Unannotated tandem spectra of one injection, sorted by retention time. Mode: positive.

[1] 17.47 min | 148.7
116.6 / 1.00
134.4 / 0.34
148.8 / 0.28
129.9 / 0.13
136.5 / 0.05
101.6 / 0.05

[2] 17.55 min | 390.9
148.9 / 1.00
278.6 / 0.76
166.7 / 0.58
260.3 / 0.21
112.5 / 0.03

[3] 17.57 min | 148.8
116.5 / 1.00
134.4 / 0.32
148.8 / 0.29
129.8 / 0.09

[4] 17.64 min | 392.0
148.9 / 1.00
278.6 / 0.71
166.7 / 0.32
260.4 / 0.19
279.5 / 0.04

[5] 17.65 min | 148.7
116.5 / 1.00
134.5 / 0.28
148.8 / 0.20
130.8 / 0.04

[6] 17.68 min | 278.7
166.6 / 1.00
204.6 / 0.51
149.0 / 0.44
255.3 / 0.17
246.3 / 0.09
222.4 / 0.04
275.4 / 0.04
224.2 / 0.04
201.6 / 0.04
228.4 / 0.04
135.5 / 0.03
264.7 / 0.03

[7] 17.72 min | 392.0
278.6 / 1.00
148.9 / 0.91
166.6 / 0.46
260.4 / 0.29
112.4 / 0.05
259.3 / 0.04
162.9 / 0.03
149.9 / 0.03

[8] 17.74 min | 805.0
414.0 / 1.00
413.0 / 0.94
432.5 / 0.13
517.2 / 0.12
638.4 / 0.09
784.8 / 0.07
672.6 / 0.06
786.6 / 0.06
733.9 / 0.05
805.1 / 0.05
641.3 / 0.05
783.0 / 0.04
773.2 / 0.04
445.4 / 0.03

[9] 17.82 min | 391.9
148.9 / 1.00
278.6 / 0.82
166.7 / 0.40
260.3 / 0.29
180.6 / 0.06
163.0 / 0.05
259.3 / 0.04
112.7 / 0.04

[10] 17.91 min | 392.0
278.7 / 1.00
148.9 / 0.90
166.7 / 0.42
260.1 / 0.21
260.7 / 0.09
149.9 / 0.07
162.9 / 0.06
180.6 / 0.05
112.5 / 0.04
167.7 / 0.04
279.7 / 0.04

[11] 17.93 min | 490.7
266.7 / 1.00
378.6 / 0.81
485.6 / 0.65
404.7 / 0.49
429.7 / 0.47
238.9 / 0.40
410.5 / 0.36
367.5 / 0.32
332.7 / 0.25
409.2 / 0.17
474.4 / 0.16
373.7 / 0.15
350.2 / 0.14
440.5 / 0.14
471.5 / 0.12
458.3 / 0.09
477.6 / 0.08
244.2 / 0.06

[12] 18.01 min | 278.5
204.5 / 1.00
148.9 / 0.33
166.6 / 0.18
278.2 / 0.08
233.0 / 0.05
250.9 / 0.05
136.9 / 0.05
216.6 / 0.05
200.4 / 0.04
149.7 / 0.03

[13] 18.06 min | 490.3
266.6 / 1.00
378.6 / 0.78
409.5 / 0.74
472.0 / 0.55
382.9 / 0.49
428.2 / 0.47
230.5 / 0.43
350.7 / 0.31
310.8 / 0.30
362.9 / 0.29
466.6 / 0.27
416.5 / 0.21
380.7 / 0.20
415.7 / 0.17
408.6 / 0.16
481.3 / 0.13
458.0 / 0.12
377.7 / 0.11

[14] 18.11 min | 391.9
148.9 / 1.00
278.7 / 0.98
166.7 / 0.55
260.3 / 0.41
180.5 / 0.07
277.9 / 0.06
112.7 / 0.05
279.7 / 0.04
112.0 / 0.04

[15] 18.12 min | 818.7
772.9 / 1.00
799.0 / 0.60
803.3 / 0.39
575.5 / 0.39
400.6 / 0.37
755.2 / 0.31
750.8 / 0.29
711.5 / 0.13
801.3 / 0.12
776.3 / 0.11
782.4 / 0.09
789.1 / 0.05

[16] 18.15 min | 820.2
756.2 / 1.00
770.9 / 0.83
791.6 / 0.57
781.7 / 0.54
774.4 / 0.47
787.8 / 0.42
657.1 / 0.35
707.3 / 0.31
660.4 / 0.31
492.7 / 0.31
803.2 / 0.30
385.0 / 0.28
811.0 / 0.23
430.0 / 0.22
820.4 / 0.20
630.8 / 0.18
765.8 / 0.16
724.5 / 0.10

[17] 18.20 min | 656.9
623.9 / 1.00
561.6 / 0.91
636.3 / 0.87
320.3 / 0.77
569.4 / 0.72
594.0 / 0.63
493.7 / 0.53
626.8 / 0.46
657.0 / 0.34
620.6 / 0.33
413.1 / 0.31
639.2 / 0.28
560.4 / 0.26
545.0 / 0.25
607.5 / 0.19
618.5 / 0.15

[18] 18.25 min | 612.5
502.7 / 1.00
537.7 / 0.77
355.5 / 0.71
507.0 / 0.31
566.1 / 0.29
557.9 / 0.27
283.4 / 0.20
313.9 / 0.20
366.4 / 0.17
594.1 / 0.10
486.2 / 0.08
451.0 / 0.06
551.8 / 0.05

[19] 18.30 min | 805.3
414.0 / 1.00
412.8 / 0.92
751.8 / 0.20
748.1 / 0.15
763.2 / 0.15
777.2 / 0.14
728.5 / 0.14
713.1 / 0.13
666.6 / 0.12
461.2 / 0.11
705.9 / 0.10
797.3 / 0.09
477.8 / 0.08
505.8 / 0.07
724.1 / 0.06
741.9 / 0.05
671.5 / 0.04
533.1 / 0.04

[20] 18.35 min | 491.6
378.6 / 1.00
266.5 / 0.77
397.2 / 0.43
444.7 / 0.43
298.4 / 0.29
352.5 / 0.28
262.5 / 0.26
412.5 / 0.25
267.7 / 0.17
482.3 / 0.16
411.5 / 0.15
351.8 / 0.15
409.1 / 0.14
366.3 / 0.14
285.5 / 0.13
410.6 / 0.10
379.7 / 0.09
409.9 / 0.09

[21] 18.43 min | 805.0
412.9 / 1.00
414.0 / 0.88
772.6 / 0.09
786.6 / 0.07
666.1 / 0.06
761.2 / 0.05
730.4 / 0.03
747.4 / 0.03

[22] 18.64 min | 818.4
816.8 / 1.00
818.1 / 0.68
762.0 / 0.49
796.3 / 0.47
771.5 / 0.33
599.8 / 0.29
584.6 / 0.25
766.2 / 0.24
620.6 / 0.21
281.1 / 0.18
749.2 / 0.14
555.5 / 0.14
730.6 / 0.13
638.6 / 0.12
704.6 / 0.12
720.1 / 0.10
622.0 / 0.07

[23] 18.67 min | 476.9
367.1 / 1.00
353.0 / 0.81
381.7 / 0.66
368.4 / 0.65
353.8 / 0.58
458.9 / 0.45
335.6 / 0.42
354.5 / 0.41
438.5 / 0.41
380.7 / 0.38
334.3 / 0.37
366.0 / 0.34
477.1 / 0.34
450.3 / 0.30
349.9 / 0.29
382.7 / 0.26
351.7 / 0.23
393.2 / 0.22

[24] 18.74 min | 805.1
413.0 / 1.00
413.9 / 0.90
608.8 / 0.14
403.1 / 0.14
693.1 / 0.11
757.9 / 0.09
805.0 / 0.08
436.0 / 0.07
366.7 / 0.07
562.2 / 0.07
741.3 / 0.07
688.3 / 0.06
659.7 / 0.04
300.9 / 0.03
501.9 / 0.03

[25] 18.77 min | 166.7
148.7 / 1.00
119.9 / 0.94
152.4 / 0.83
134.7 / 0.77
104.6 / 0.27
166.7 / 0.17
140.6 / 0.14
136.8 / 0.09
108.4 / 0.08

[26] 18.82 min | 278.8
204.7 / 1.00
148.8 / 0.40
166.7 / 0.21
203.5 / 0.11
214.9 / 0.09
261.6 / 0.08
250.7 / 0.08
264.0 / 0.08
261.0 / 0.06
222.9 / 0.06
223.8 / 0.05

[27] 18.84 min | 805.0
413.0 / 1.00
414.0 / 0.85
805.0 / 0.06
427.0 / 0.04
615.8 / 0.04
476.9 / 0.03
714.0 / 0.03

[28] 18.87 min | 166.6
119.9 / 1.00
152.5 / 0.57
134.7 / 0.44
166.8 / 0.27
148.6 / 0.19
138.9 / 0.12
133.5 / 0.10
151.2 / 0.07
147.7 / 0.07
106.4 / 0.07
74.3 / 0.05
153.6 / 0.05

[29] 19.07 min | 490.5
249.4 / 1.00
378.9 / 0.93
424.7 / 0.71
410.1 / 0.54
266.7 / 0.44
460.8 / 0.32
377.8 / 0.28
408.7 / 0.28
363.3 / 0.22
490.5 / 0.20
298.5 / 0.17
462.6 / 0.13
265.5 / 0.12
407.5 / 0.11
396.2 / 0.09
436.7 / 0.07
228.8 / 0.07
447.0 / 0.06

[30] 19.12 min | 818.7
774.6 / 1.00
789.4 / 0.52
608.5 / 0.45
816.9 / 0.44
445.0 / 0.41
558.9 / 0.39
786.1 / 0.32
759.0 / 0.32
818.5 / 0.24
262.5 / 0.23
430.5 / 0.22
706.9 / 0.21
714.4 / 0.15
582.9 / 0.14
790.7 / 0.14
800.3 / 0.04

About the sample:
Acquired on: LCQ Advantage
Study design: Pseudomonas aeruginosa PA14 was grown with or without the bile acid taurolithocholic acid (TLCA) to see how it alters specialized metabolism. Extracts were separated into fractions A-G and analysed by tandem MS, with media-only and media plus TLCA controls.
Sample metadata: run type: medium control; treatment: taurolithocholic acid (TLCA)
Dataset: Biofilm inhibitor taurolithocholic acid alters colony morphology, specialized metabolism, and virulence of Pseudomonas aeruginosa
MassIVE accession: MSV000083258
